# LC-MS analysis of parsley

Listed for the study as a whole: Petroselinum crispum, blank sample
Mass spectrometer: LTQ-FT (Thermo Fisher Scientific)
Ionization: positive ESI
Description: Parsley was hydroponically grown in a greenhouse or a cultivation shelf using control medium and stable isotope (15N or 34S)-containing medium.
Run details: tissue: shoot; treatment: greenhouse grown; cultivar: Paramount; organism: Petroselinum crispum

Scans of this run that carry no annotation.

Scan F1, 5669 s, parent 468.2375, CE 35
(187.2075 : 23)  (195.1511 : 29)  (222.9411 : 32)  (253.0618 : 19)  (267.1533 : 47)
(281.2874 : 27)  (291.2298 : 20)  (294.8019 : 38)  (305.2795 : 69)  (309.1909 : 30)
(323.0477 : 28)  (327.0398 : 26)  (332.1301 : 25)  (335.2952 : 24)  (349.3322 : 38)
(353.2355 : 36)  (362.3779 : 21)  (381.1404 : 94)  (382.3116 : 15)  (395.2869 : 95)
(397.3563 : 32)  (409.2933 : 41)  (411.4015 : 33)  (420.3670 : 18)  (423.4930 : 19)
(433.1472 : 27)  (449.9364 : 22)  (451.2603 : 100)

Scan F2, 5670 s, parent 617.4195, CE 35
(220.9829 : 22)  (272.0422 : 12)  (300.3614 : 14)  (323.1925 : 23)  (340.9767 : 13)
(346.7812 : 11)  (361.1213 : 11)  (375.1588 : 11)  (383.2336 : 9)  (399.3131 : 10)
(411.0657 : 15)  (412.1519 : 9)  (415.5115 : 14)  (419.4531 : 10)  (442.2803 : 14)
(447.3369 : 24)  (449.2531 : 8)  (501.4045 : 10)  (531.1813 : 13)  (541.3230 : 10)
(561.3552 : 15)  (568.6675 : 13)  (573.3821 : 21)  (574.8984 : 18)  (583.5533 : 41)
(584.3683 : 8)  (600.8500 : 13)  (601.5526 : 100)

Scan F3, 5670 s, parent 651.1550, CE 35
(271.1203 : 100)  (272.1469 : 83)  (403.2950 : 5)  (404.2541 : 4)  (433.1229 : 3)
(433.9937 : 4)  (465.1471 : 2)  (476.0903 : 2)  (478.4647 : 2)  (519.1210 : 20)
(520.1235 : 77)  (564.9084 : 2)  (566.0033 : 10)  (578.4224 : 2)  (591.3520 : 2)
(593.2261 : 4)  (594.6658 : 2)  (620.4837 : 3)  (633.3527 : 6)  (634.3603 : 7)

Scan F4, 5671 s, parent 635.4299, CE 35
(191.1051 : 7)  (195.1475 : 9)  (211.1912 : 6)  (237.0068 : 9)  (251.1249 : 11)
(261.3246 : 6)  (323.1210 : 17)  (337.3050 : 31)  (341.3563 : 33)  (351.6726 : 11)
(375.8494 : 11)  (382.6781 : 6)  (395.2158 : 9)  (399.1873 : 6)  (425.2228 : 6)
(431.4073 : 6)  (436.2311 : 6)  (438.9913 : 67)  (453.0788 : 7)  (478.4950 : 10)
(495.3552 : 44)  (528.9337 : 59)  (576.4041 : 23)  (578.3925 : 17)  (600.5497 : 25)
(618.3980 : 100)  (619.2146 : 38)  (622.0378 : 18)

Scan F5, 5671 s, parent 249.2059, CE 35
(100.9491 : 6)  (116.9434 : 12)  (123.0703 : 2)  (132.8633 : 3)  (173.1316 : 100)
(175.1056 : 9)  (189.1424 : 5)  (190.9314 : 7)  (203.1314 : 4)  (204.9303 : 2)
(207.2186 : 4)  (221.1009 : 3)  (231.0402 : 14)

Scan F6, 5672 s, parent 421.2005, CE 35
(163.0585 : 14)  (171.1379 : 3)  (175.1779 : 4)  (177.0498 : 9)  (187.1827 : 6)
(189.1613 : 3)  (201.0996 : 12)  (215.1933 : 4)  (217.0129 : 7)  (219.0565 : 11)
(229.1564 : 10)  (233.0593 : 10)  (245.0988 : 49)  (247.0680 : 25)  (255.1792 : 4)
(261.1874 : 10)  (297.2010 : 3)  (299.1050 : 21)  (316.8036 : 4)  (319.2397 : 12)
(321.2227 : 3)  (337.1782 : 22)  (347.1929 : 3)  (363.2156 : 8)  (375.3585 : 6)
(385.2820 : 7)  (393.2553 : 10)  (403.2132 : 100)

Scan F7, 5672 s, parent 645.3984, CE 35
(197.1903 : 7)  (221.1402 : 6)  (261.2114 : 6)  (267.1822 : 11)  (269.2960 : 18)
(277.2951 : 8)  (311.3435 : 6)  (319.3173 : 8)  (323.2957 : 11)  (341.2189 : 42)
(355.2742 : 7)  (357.3569 : 10)  (359.2706 : 13)  (395.2388 : 23)  (415.3732 : 30)
(433.2337 : 34)  (469.2871 : 7)  (499.2506 : 6)  (515.4578 : 7)  (545.5132 : 9)
(559.5551 : 11)  (571.4145 : 20)  (583.7304 : 6)  (585.4980 : 13)  (587.5219 : 14)
(609.4075 : 49)  (613.1883 : 7)  (627.3212 : 100)

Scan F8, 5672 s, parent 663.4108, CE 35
(307.2037 : 8)  (313.1856 : 6)  (333.2763 : 22)  (341.1174 : 9)  (405.3005 : 6)
(471.2459 : 10)  (475.4105 : 6)  (481.5063 : 9)  (487.4622 : 6)  (491.3828 : 7)
(501.4921 : 20)  (503.3540 : 25)  (505.6021 : 9)  (547.0428 : 5)  (550.7503 : 6)
(551.3845 : 25)  (561.2059 : 6)  (575.0758 : 7)  (575.7229 : 5)  (579.6399 : 8)
(591.4759 : 9)  (603.4018 : 18)  (605.4321 : 5)  (607.3470 : 51)  (609.4883 : 5)
(627.0215 : 8)  (627.7032 : 7)  (645.3355 : 100)

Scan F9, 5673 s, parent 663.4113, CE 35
(213.0541 : 9)  (251.0830 : 9)  (269.0623 : 11)  (333.2865 : 22)  (339.1841 : 7)
(343.2250 : 10)  (359.2282 : 11)  (383.3542 : 10)  (391.3130 : 14)  (409.2757 : 9)
(413.4193 : 12)  (415.1501 : 6)  (421.3187 : 7)  (433.3724 : 6)  (451.3088 : 10)
(493.5857 : 9)  (501.5322 : 23)  (503.4180 : 24)  (551.1810 : 25)  (563.3489 : 10)
(575.2514 : 21)  (589.7097 : 7)  (601.6526 : 9)  (603.3434 : 24)  (605.5443 : 11)
(607.3257 : 57)  (627.4872 : 33)  (645.3242 : 100)

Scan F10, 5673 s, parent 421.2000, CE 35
(159.0346 : 4)  (162.9748 : 14)  (175.1356 : 6)  (177.0848 : 14)  (187.1051 : 11)
(189.0550 : 4)  (201.1292 : 19)  (215.0170 : 4)  (217.0830 : 10)  (219.1441 : 14)
(229.0388 : 13)  (233.0658 : 17)  (245.0487 : 64)  (247.1749 : 25)  (255.0394 : 4)
(261.1620 : 12)  (297.1522 : 6)  (299.1751 : 36)  (317.1762 : 7)  (319.1757 : 12)
(335.1714 : 4)  (337.2748 : 32)  (361.3228 : 6)  (363.1681 : 6)  (375.2278 : 8)
(385.2399 : 9)  (393.3031 : 10)  (403.2095 : 100)

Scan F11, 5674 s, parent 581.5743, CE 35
(231.1833 : 7)  (291.1754 : 13)  (337.1441 : 10)  (349.1104 : 8)  (351.1597 : 13)
(353.2135 : 8)  (365.2988 : 18)  (373.2580 : 9)  (393.3229 : 15)  (395.1534 : 7)
(399.4052 : 7)  (435.2927 : 12)  (449.1329 : 10)  (455.3594 : 8)  (477.1519 : 11)
(479.5503 : 13)  (489.3848 : 7)  (491.3972 : 7)  (493.2690 : 10)  (506.4971 : 11)
(521.6544 : 23)  (535.3420 : 27)  (537.6130 : 13)  (539.8056 : 8)  (545.3068 : 15)
(549.5467 : 7)  (563.4279 : 100)  (564.4119 : 8)

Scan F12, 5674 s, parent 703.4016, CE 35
(453.3137 : 30)  (491.3003 : 100)  (492.4098 : 3)  (645.2763 : 2)

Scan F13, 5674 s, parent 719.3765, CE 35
(223.0874 : 17)  (413.2562 : 18)  (421.3200 : 16)  (422.4404 : 15)  (459.3726 : 17)
(460.4373 : 19)  (461.4966 : 16)  (475.4737 : 100)  (491.3086 : 27)  (492.4490 : 18)
(501.3940 : 15)  (507.4205 : 34)  (531.4312 : 15)  (545.4771 : 18)  (551.8712 : 25)
(560.4716 : 20)  (574.4955 : 16)  (583.4409 : 17)  (587.6378 : 16)  (631.6066 : 16)
(657.9013 : 15)  (659.7328 : 20)  (661.2213 : 61)  (682.8317 : 20)  (686.1336 : 24)
(687.5385 : 37)  (700.6313 : 32)  (701.4106 : 87)

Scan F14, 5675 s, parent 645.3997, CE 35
(211.0729 : 9)  (255.2079 : 8)  (259.1612 : 9)  (269.1260 : 30)  (287.1394 : 9)
(305.1875 : 8)  (307.3148 : 24)  (323.1891 : 16)  (325.0341 : 10)  (339.3320 : 8)
(341.2442 : 20)  (351.1638 : 7)  (359.1262 : 21)  (365.0293 : 12)  (395.3062 : 15)
(415.3531 : 26)  (427.3984 : 7)  (433.3260 : 37)  (517.5421 : 9)  (533.2845 : 9)
(571.4816 : 18)  (585.4255 : 16)  (587.0743 : 16)  (591.3243 : 14)  (599.5240 : 7)
(609.4316 : 57)  (626.8840 : 20)  (627.5079 : 100)

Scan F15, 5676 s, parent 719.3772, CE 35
(227.0983 : 16)  (243.1433 : 16)  (313.3269 : 18)  (339.1327 : 22)  (363.1404 : 19)
(409.4767 : 16)  (453.2530 : 21)  (469.1825 : 49)  (473.2161 : 18)  (475.3375 : 70)
(491.2850 : 21)  (507.3176 : 95)  (513.2102 : 35)  (535.0606 : 44)  (542.2822 : 32)
(553.3411 : 22)  (555.2659 : 24)  (561.0367 : 47)  (565.6779 : 28)  (573.6193 : 21)
(589.4478 : 29)  (615.3140 : 23)  (631.6441 : 21)  (651.8622 : 25)  (659.5988 : 59)
(675.2123 : 67)  (700.3067 : 72)  (701.1732 : 100)

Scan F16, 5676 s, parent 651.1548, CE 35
(271.0462 : 100)  (272.1346 : 89)  (403.2161 : 5)  (419.7883 : 5)  (433.1547 : 3)
(434.1077 : 9)  (463.3723 : 3)  (475.1449 : 2)  (476.2508 : 8)  (484.5107 : 2)
(502.3476 : 2)  (519.1857 : 23)  (520.1996 : 96)  (521.4599 : 2)  (522.3408 : 2)
(563.4190 : 3)  (565.4951 : 3)  (566.3229 : 6)  (577.4240 : 5)  (591.4108 : 8)
(592.3683 : 2)  (595.3957 : 2)  (607.9898 : 2)  (633.6212 : 9)  (634.6075 : 3)

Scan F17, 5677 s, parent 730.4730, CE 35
(309.1480 : 4)  (319.1030 : 4)  (414.2963 : 10)  (475.2727 : 5)  (483.4052 : 20)
(501.3436 : 79)  (510.7041 : 4)  (515.7083 : 4)  (533.3317 : 100)  (551.3194 : 6)
(587.3398 : 4)  (600.2108 : 6)  (609.7443 : 5)  (627.2197 : 14)  (631.8906 : 4)
(644.9983 : 7)  (645.6119 : 7)  (663.1916 : 16)  (671.7431 : 10)  (676.3365 : 7)
(677.3104 : 83)  (685.4567 : 7)  (686.4689 : 7)  (694.7622 : 78)  (698.9228 : 4)
(711.5048 : 4)  (712.4304 : 9)  (713.0903 : 13)

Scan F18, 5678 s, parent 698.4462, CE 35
(210.1338 : 7)  (242.7349 : 7)  (308.1541 : 6)  (407.3312 : 6)  (437.2504 : 11)
(442.1486 : 10)  (449.3458 : 6)  (484.4273 : 10)  (501.5912 : 40)  (502.4971 : 44)
(503.4651 : 46)  (506.5855 : 6)  (512.2324 : 6)  (513.6252 : 6)  (526.2936 : 8)
(567.8030 : 10)  (593.1166 : 6)  (601.3713 : 6)  (611.3758 : 9)  (629.4899 : 8)
(640.3236 : 6)  (642.3431 : 6)  (644.3657 : 6)  (647.3804 : 100)  (665.2794 : 36)
(672.0539 : 6)  (682.1008 : 14)  (683.0606 : 23)

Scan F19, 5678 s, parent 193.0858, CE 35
(133.0777 : 2)  (160.9343 : 100)

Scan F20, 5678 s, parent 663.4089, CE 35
(227.2357 : 16)  (267.1855 : 35)  (284.9907 : 13)  (333.3416 : 21)  (378.3322 : 12)
(427.9149 : 11)  (449.4171 : 11)  (451.7817 : 11)  (488.2444 : 15)  (496.2216 : 18)
(502.4978 : 22)  (503.4630 : 19)  (504.5589 : 18)  (516.4050 : 13)  (548.4483 : 10)
(552.1982 : 13)  (586.3661 : 17)  (588.5492 : 11)  (600.4737 : 23)  (603.9987 : 20)
(605.1290 : 16)  (608.4527 : 42)  (610.7420 : 14)  (617.6972 : 16)  (628.4337 : 25)
(645.6722 : 80)  (646.4175 : 100)  (647.0365 : 23)

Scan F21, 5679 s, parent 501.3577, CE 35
(149.1138 : 15)  (156.9500 : 7)  (159.0876 : 27)  (177.0745 : 11)  (195.1166 : 36)
(197.1500 : 9)  (215.2115 : 8)  (223.2652 : 7)  (225.1667 : 10)  (251.0463 : 7)
(253.1901 : 14)  (254.9582 : 8)  (287.1620 : 8)  (311.2435 : 15)  (325.2827 : 7)
(369.0804 : 11)  (389.1526 : 9)  (391.4180 : 50)  (403.4908 : 9)  (409.3831 : 100)
(427.3636 : 57)  (429.1663 : 11)  (445.3491 : 15)  (447.3613 : 10)  (457.4761 : 12)
(459.3876 : 9)  (465.1968 : 8)  (483.3920 : 100)

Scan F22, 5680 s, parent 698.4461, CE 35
(269.1317 : 2)  (307.2030 : 3)  (409.3381 : 3)  (483.3861 : 8)  (501.3875 : 100)
(519.4465 : 3)  (627.3069 : 4)  (645.3250 : 41)  (662.9583 : 6)  (663.5730 : 5)

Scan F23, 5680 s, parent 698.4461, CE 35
(224.0981 : 6)  (337.2333 : 6)  (354.2938 : 11)  (393.4012 : 7)  (413.3490 : 8)
(429.2693 : 10)  (431.3762 : 10)  (451.3654 : 9)  (452.3502 : 5)  (484.7831 : 8)
(485.4684 : 13)  (501.4907 : 28)  (503.4780 : 100)  (509.4486 : 13)  (542.6216 : 6)
(554.3301 : 7)  (575.3907 : 11)  (614.3349 : 10)  (629.5109 : 8)  (638.7753 : 7)
(642.7011 : 8)  (646.8276 : 13)  (647.4656 : 90)  (651.3795 : 8)  (665.0734 : 41)
(681.1880 : 12)  (682.4598 : 6)  (683.5375 : 15)

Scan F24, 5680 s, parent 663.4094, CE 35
(267.1344 : 10)  (287.1279 : 8)  (334.3409 : 11)  (375.0792 : 8)  (411.0891 : 14)
(421.3918 : 11)  (448.8633 : 16)  (452.3489 : 9)  (457.1759 : 8)  (466.4589 : 9)
(467.1348 : 8)  (472.4166 : 11)  (488.4881 : 9)  (495.8308 : 9)  (502.2878 : 49)
(504.5065 : 35)  (530.4711 : 10)  (547.4036 : 7)  (552.7083 : 11)  (587.3506 : 9)
(604.3207 : 11)  (607.6972 : 38)  (608.4342 : 14)  (618.2250 : 23)  (620.5074 : 10)
(628.3347 : 21)  (646.2180 : 100)  (647.2092 : 33)

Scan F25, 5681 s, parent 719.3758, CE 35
(227.2448 : 20)  (328.9980 : 21)  (361.2580 : 17)  (385.3192 : 22)  (400.3625 : 15)
(421.3985 : 12)  (469.2760 : 24)  (470.4263 : 28)  (474.3634 : 14)  (475.3212 : 29)
(476.4546 : 86)  (485.7512 : 10)  (507.2872 : 100)  (508.5052 : 27)  (514.8990 : 14)
(533.4518 : 21)  (543.7814 : 10)  (602.3320 : 13)  (628.4496 : 13)  (630.5416 : 22)
(643.6323 : 12)  (659.9974 : 19)  (660.8734 : 17)  (670.2284 : 14)  (683.5402 : 19)
(684.3563 : 11)  (687.8865 : 10)  (701.6730 : 13)

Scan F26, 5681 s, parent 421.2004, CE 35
(163.0638 : 8)  (177.0280 : 11)  (177.9939 : 9)  (201.1656 : 9)  (202.0561 : 6)
(219.0923 : 8)  (220.2115 : 5)  (229.1672 : 7)  (230.1884 : 6)  (233.1804 : 7)
(234.0607 : 7)  (245.0703 : 36)  (246.0847 : 32)  (247.0764 : 14)  (248.1830 : 20)
(261.0452 : 15)  (262.0407 : 5)  (299.1610 : 10)  (300.1383 : 20)  (318.2511 : 7)
(319.2266 : 5)  (320.1721 : 14)  (337.2301 : 8)  (338.1581 : 23)  (376.4012 : 5)
(394.1517 : 15)  (403.1930 : 19)  (404.3085 : 100)

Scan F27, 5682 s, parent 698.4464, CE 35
(307.2504 : 4)  (409.3204 : 4)  (483.3319 : 9)  (501.3943 : 100)  (519.3818 : 3)
(609.2379 : 3)  (627.5488 : 3)  (645.3489 : 46)  (663.1909 : 12)

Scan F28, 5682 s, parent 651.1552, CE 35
(271.0587 : 100)  (433.1107 : 5)  (475.1165 : 5)  (519.0768 : 69)  (565.0383 : 4)
(632.4334 : 3)  (633.1929 : 2)

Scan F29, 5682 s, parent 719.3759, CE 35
(244.9872 : 34)  (343.1388 : 13)  (346.0262 : 14)  (413.6863 : 17)  (435.3864 : 15)
(463.2039 : 19)  (469.1183 : 33)  (475.3763 : 44)  (476.5557 : 27)  (488.6564 : 14)
(503.4243 : 15)  (507.2623 : 54)  (508.4051 : 37)  (545.5869 : 23)  (549.3757 : 16)
(571.1805 : 16)  (587.4175 : 24)  (593.3657 : 14)  (631.5435 : 26)  (646.6267 : 26)
(657.2944 : 16)  (661.5815 : 44)  (667.3269 : 23)  (673.6857 : 38)  (682.9097 : 34)
(687.9377 : 32)  (701.5115 : 49)  (702.3597 : 100)

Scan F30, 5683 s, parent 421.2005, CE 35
(162.9109 : 11)  (176.9630 : 7)  (178.0205 : 6)  (187.1279 : 8)  (188.0974 : 5)
(202.1439 : 7)  (217.1948 : 6)  (219.0843 : 10)  (220.1449 : 6)  (230.1833 : 6)
(233.1093 : 10)  (234.2822 : 7)  (244.9907 : 36)  (246.0613 : 33)  (247.1503 : 17)
(248.2145 : 11)  (261.0735 : 6)  (262.1884 : 5)  (299.2141 : 13)  (300.1004 : 12)
(318.3066 : 6)  (320.1522 : 10)  (337.1550 : 6)  (338.2660 : 17)  (376.2748 : 7)
(393.8917 : 6)  (403.2036 : 21)  (404.2481 : 100)

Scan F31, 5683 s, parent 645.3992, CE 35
(262.1852 : 11)  (267.0095 : 15)  (268.9683 : 18)  (270.1340 : 15)  (286.3054 : 7)
(299.2452 : 10)  (307.0490 : 14)  (323.2982 : 10)  (333.1144 : 9)  (342.2628 : 16)
(359.6625 : 15)  (415.3518 : 14)  (416.2643 : 17)  (433.3779 : 18)  (434.3710 : 23)
(458.4835 : 9)  (476.3455 : 8)  (514.3753 : 9)  (518.3292 : 8)  (570.3365 : 8)
(572.4023 : 8)  (587.7193 : 9)  (592.3126 : 12)  (598.5300 : 15)  (610.3796 : 37)
(618.8914 : 8)  (627.8080 : 23)  (628.4894 : 100)

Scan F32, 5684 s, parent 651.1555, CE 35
(271.0923 : 100)  (433.0483 : 4)  (475.1376 : 4)  (519.1352 : 58)  (564.9870 : 5)

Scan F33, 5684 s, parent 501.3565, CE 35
(159.1976 : 12)  (173.1805 : 6)  (177.1598 : 5)  (195.1548 : 35)  (215.1744 : 16)
(235.1890 : 7)  (251.2843 : 5)  (253.3048 : 6)  (268.9941 : 11)  (289.2952 : 10)
(295.3398 : 8)  (299.2402 : 7)  (327.3060 : 6)  (335.2975 : 8)  (363.2729 : 5)
(367.2590 : 6)  (369.2197 : 7)  (381.3542 : 6)  (389.3806 : 8)  (391.3930 : 23)
(403.3463 : 9)  (409.4225 : 100)  (427.2857 : 32)  (445.2888 : 19)  (457.2926 : 5)
(459.3830 : 7)  (473.4119 : 7)  (483.4584 : 94)

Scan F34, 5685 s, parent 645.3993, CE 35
(194.9275 : 6)  (249.2169 : 11)  (269.0677 : 12)  (270.2356 : 16)  (289.3437 : 7)
(314.2690 : 7)  (324.2495 : 13)  (332.6913 : 6)  (342.3011 : 15)  (359.3746 : 7)
(360.3085 : 18)  (378.1949 : 10)  (379.7805 : 14)  (395.1750 : 10)  (396.4621 : 16)
(398.3905 : 9)  (416.2448 : 14)  (433.2835 : 12)  (434.3222 : 22)  (484.4879 : 7)
(502.5696 : 16)  (554.6068 : 11)  (572.3472 : 14)  (585.7709 : 7)  (592.4985 : 7)
(610.4617 : 54)  (628.3659 : 100)  (629.4959 : 7)

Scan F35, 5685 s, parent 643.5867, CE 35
(307.2775 : 6)  (337.3927 : 12)  (339.1974 : 6)  (367.1700 : 15)  (403.8160 : 7)
(409.1947 : 7)  (413.2938 : 6)  (437.3860 : 6)  (439.3417 : 12)  (458.7493 : 6)
(475.0518 : 9)  (480.3577 : 11)  (508.5506 : 6)  (511.3312 : 13)  (513.3610 : 13)
(543.2223 : 14)  (546.9770 : 7)  (555.6161 : 7)  (556.4510 : 13)  (567.1839 : 12)
(569.4182 : 14)  (583.2884 : 47)  (584.1749 : 25)  (585.4650 : 26)  (607.9536 : 18)
(615.4396 : 23)  (625.3425 : 100)  (626.3278 : 7)

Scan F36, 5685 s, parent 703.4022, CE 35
(453.2485 : 30)  (454.3221 : 9)  (491.3038 : 100)  (492.2912 : 33)  (686.4824 : 4)

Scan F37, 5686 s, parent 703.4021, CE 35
(453.2426 : 28)  (454.3368 : 9)  (491.2955 : 100)  (492.3257 : 32)  (686.5330 : 6)

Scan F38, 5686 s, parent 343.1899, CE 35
(109.1139 : 2)  (191.0794 : 100)  (255.1205 : 2)  (283.1297 : 4)  (325.3788 : 39)

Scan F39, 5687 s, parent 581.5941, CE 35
(261.2014 : 24)  (275.2098 : 36)  (277.1922 : 26)  (287.1730 : 29)  (293.1040 : 29)
(321.1616 : 15)  (337.1442 : 25)  (365.2390 : 25)  (381.2570 : 18)  (393.3148 : 60)
(395.2239 : 28)  (407.3855 : 29)  (422.3019 : 16)  (435.3707 : 15)  (449.2352 : 25)
(457.1064 : 23)  (467.2932 : 28)  (477.0221 : 17)  (481.2510 : 23)  (489.4282 : 42)
(503.1808 : 25)  (507.7839 : 16)  (521.3621 : 41)  (523.3384 : 36)  (532.7055 : 15)
(535.5339 : 23)  (545.3994 : 17)  (563.2977 : 100)

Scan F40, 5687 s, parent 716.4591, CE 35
(257.1971 : 37)  (259.1909 : 23)  (335.2390 : 21)  (346.7548 : 19)  (353.1645 : 18)
(354.3591 : 54)  (398.4446 : 20)  (418.3569 : 20)  (436.0031 : 27)  (438.0345 : 57)
(463.4880 : 25)  (465.9561 : 24)  (481.3097 : 24)  (491.0094 : 30)  (520.0399 : 25)
(554.6074 : 21)  (570.7112 : 41)  (575.2482 : 36)  (584.0225 : 21)  (586.0563 : 20)
(628.0193 : 21)  (655.7652 : 19)  (657.7011 : 20)  (669.4085 : 38)  (679.9999 : 24)
(697.7271 : 52)  (698.4409 : 100)  (699.0602 : 35)

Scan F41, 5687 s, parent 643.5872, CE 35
(189.0682 : 8)  (285.1603 : 8)  (340.8893 : 9)  (358.0919 : 7)  (362.6606 : 10)
(399.4238 : 7)  (427.0804 : 10)  (429.4552 : 9)  (434.3328 : 7)  (437.1038 : 8)
(441.3149 : 11)  (468.2178 : 12)  (487.4446 : 8)  (495.4925 : 10)  (497.1229 : 18)
(513.3919 : 14)  (530.4865 : 13)  (540.4713 : 10)  (555.1841 : 9)  (567.4984 : 11)
(569.3502 : 7)  (583.3300 : 100)  (585.3960 : 10)  (599.4286 : 21)  (601.3405 : 7)
(611.2101 : 15)  (615.2010 : 35)  (625.2576 : 35)

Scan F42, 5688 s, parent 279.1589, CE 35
(94.9403 : 3)  (110.0476 : 3)  (149.0267 : 41)  (193.0943 : 3)  (201.0247 : 2)
(203.1208 : 3)  (204.1631 : 11)  (204.7964 : 100)  (221.2559 : 6)  (223.0525 : 4)
(235.1845 : 3)  (237.1021 : 6)  (238.0814 : 2)  (243.2298 : 5)  (251.3135 : 2)
(261.2360 : 10)  (264.2572 : 3)

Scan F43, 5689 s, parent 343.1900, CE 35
(191.0076 : 100)  (324.3494 : 13)  (325.3108 : 26)

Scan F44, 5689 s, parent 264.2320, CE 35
(121.0598 : 4)  (130.1727 : 3)  (148.9778 : 3)  (152.0499 : 2)  (167.9031 : 4)
(197.8681 : 2)  (205.1262 : 100)  (206.2372 : 6)  (207.9608 : 5)  (222.2272 : 4)
(235.2047 : 4)  (236.1344 : 14)  (249.0805 : 4)

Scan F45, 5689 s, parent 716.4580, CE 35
(335.8228 : 28)  (429.3556 : 26)  (444.2643 : 18)  (486.2920 : 15)  (491.5485 : 31)
(492.4059 : 18)  (519.6185 : 22)  (524.1703 : 17)  (529.1999 : 19)  (531.4320 : 16)
(537.2361 : 19)  (576.9545 : 38)  (584.3176 : 24)  (586.4693 : 23)  (599.9794 : 23)
(619.4131 : 19)  (627.5774 : 100)  (642.3792 : 21)  (643.8033 : 22)  (645.2440 : 16)
(656.2774 : 40)  (661.3998 : 30)  (671.4595 : 16)  (681.1187 : 32)  (684.2581 : 20)
(685.3509 : 18)  (697.5163 : 72)  (699.4544 : 34)

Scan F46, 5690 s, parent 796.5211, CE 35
(270.2693 : 17)  (321.2685 : 13)  (322.2936 : 12)  (437.3211 : 12)  (484.5413 : 18)
(486.1222 : 33)  (532.4871 : 17)  (534.6511 : 14)  (547.2169 : 14)  (550.4688 : 22)
(567.4485 : 36)  (581.5274 : 100)  (589.3427 : 30)  (599.2639 : 42)  (637.5815 : 24)
(665.6541 : 11)  (674.6628 : 19)  (704.4583 : 18)  (709.7825 : 14)  (718.6312 : 15)
(736.5560 : 58)  (743.2660 : 16)  (750.0187 : 18)  (753.9049 : 36)  (760.7371 : 11)
(761.3604 : 54)  (764.9347 : 13)  (778.3043 : 24)

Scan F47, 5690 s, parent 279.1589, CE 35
(123.8812 : 2)  (149.0157 : 39)  (167.0226 : 4)  (173.1157 : 2)  (193.0866 : 5)
(201.1739 : 3)  (204.9576 : 100)  (219.2360 : 3)  (221.1361 : 6)  (223.0302 : 2)
(233.2080 : 3)  (251.2122 : 3)  (261.2910 : 14)  (264.2149 : 3)

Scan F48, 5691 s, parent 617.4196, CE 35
(178.8154 : 6)  (225.0856 : 8)  (233.1504 : 13)  (239.2606 : 7)  (271.2379 : 7)
(273.1946 : 6)  (281.0846 : 6)  (296.0505 : 9)  (315.1256 : 7)  (355.2833 : 14)
(377.0667 : 9)  (381.3334 : 9)  (382.2043 : 6)  (391.2378 : 14)  (407.2404 : 5)
(427.0977 : 7)  (431.2593 : 18)  (459.5621 : 6)  (487.3907 : 11)  (499.3400 : 9)
(511.3741 : 10)  (523.5346 : 6)  (529.2906 : 5)  (557.7269 : 6)  (559.4531 : 17)
(581.4518 : 8)  (598.8526 : 11)  (599.5512 : 100)

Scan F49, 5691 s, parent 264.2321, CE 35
(92.9582 : 9)  (95.0611 : 3)  (121.0173 : 3)  (123.0257 : 7)  (128.9588 : 3)
(135.8891 : 5)  (147.1096 : 3)  (149.0520 : 11)  (150.0664 : 4)  (187.1451 : 3)
(199.8899 : 3)  (205.0002 : 100)  (218.2721 : 5)  (221.1994 : 2)  (222.0060 : 9)
(236.1924 : 6)  (248.9425 : 13)  (249.9943 : 7)

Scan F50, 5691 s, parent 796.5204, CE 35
(331.1436 : 16)  (404.2478 : 20)  (412.2892 : 19)  (417.7037 : 16)  (420.2851 : 17)
(439.2995 : 21)  (442.2245 : 17)  (478.4844 : 18)  (481.3588 : 17)  (499.4709 : 26)
(506.5163 : 22)  (523.2290 : 15)  (535.4413 : 41)  (558.4221 : 27)  (561.1013 : 21)
(581.3825 : 100)  (599.2437 : 63)  (606.2882 : 16)  (616.8696 : 18)  (633.1165 : 27)
(634.1849 : 39)  (711.6053 : 21)  (736.5139 : 75)  (738.0809 : 19)  (759.2684 : 49)
(761.1645 : 77)  (765.6154 : 16)  (778.8478 : 36)

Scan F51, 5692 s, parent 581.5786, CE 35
(221.2213 : 12)  (275.2542 : 23)  (287.2227 : 20)  (295.2694 : 13)  (303.1901 : 12)
(307.3369 : 11)  (321.2334 : 9)  (327.0793 : 12)  (351.3403 : 11)  (363.4099 : 10)
(367.3401 : 14)  (393.2039 : 13)  (395.2472 : 12)  (407.2370 : 11)  (409.3250 : 15)
(423.2041 : 19)  (449.1563 : 14)  (451.4092 : 10)  (488.7482 : 14)  (493.3339 : 32)
(507.2841 : 25)  (511.3028 : 14)  (521.3616 : 33)  (535.0267 : 22)  (537.3246 : 10)
(545.3972 : 12)  (563.3248 : 100)  (564.3499 : 21)
